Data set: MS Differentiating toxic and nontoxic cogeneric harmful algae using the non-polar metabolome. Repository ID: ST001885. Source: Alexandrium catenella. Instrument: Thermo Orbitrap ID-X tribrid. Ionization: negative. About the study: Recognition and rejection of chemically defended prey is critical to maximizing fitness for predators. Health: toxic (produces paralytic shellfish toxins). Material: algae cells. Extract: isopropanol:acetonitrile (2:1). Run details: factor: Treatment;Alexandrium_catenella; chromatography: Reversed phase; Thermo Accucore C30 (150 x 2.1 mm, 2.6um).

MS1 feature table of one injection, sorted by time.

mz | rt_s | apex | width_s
297.244 | 135 | 1.0e5 | 2
241.011 | 135 | 9.3e4 | 29
601.029 | 135 | 8.9e4 | 27
699.195 | 135 | 8.6e4 | 4
595.021 | 135 | 8.2e4 | 9
513.020 | 135 | 8.0e4 | 19
239.060 | 135 | 3.7e5 | 4
957.431 | 135 | 3.7e5 | 4
895.447 | 135 | 3.2e5 | 5
581.140 | 135 | 3.0e5 | 3
833.425 | 135 | 3.0e5 | 7
939.421 | 135 | 3.0e5 | 3
737.415 | 135 | 2.9e5 | 4
1379.811 | 135 | 2.4e5 | 3
817.430 | 135 | 2.3e5 | 6
893.431 | 135 | 2.0e5 | 4
1025.489 | 135 | 2.0e5 | 8
724.464 | 135 | 1.9e5 | 3
782.470 | 135 | 1.7e5 | 3
313.079 | 135 | 1.7e5 | 3
776.411 | 135 | 1.7e5 | 3
815.415 | 135 | 1.4e5 | 4
223.029 | 135 | 1.4e5 | 4
964.580 | 135 | 1.3e5 | 13
670.417 | 135 | 1.2e5 | 4
482.349 | 135 | 1.2e5 | 3
779.438 | 135 | 1.1e5 | 8
906.559 | 135 | 1.0e5 | 16
696.433 | 135 | 8.5e4 | 5
836.426 | 135 | 8.4e4 | 3
941.437 | 136 | 3.2e5 | 5
720.490 | 136 | 3.2e5 | 4
797.449 | 136 | 2.3e5 | 5
710.448 | 136 | 1.6e5 | 6
800.532 | 136 | 1.5e5 | 3
926.531 | 136 | 1.3e5 | 10
881.547 | 136 | 8.3e4 | 27
939.585 | 136 | 8.2e4 | 13
873.501 | 136 | 2.3e5 | 6
916.510 | 136 | 1.8e5 | 5
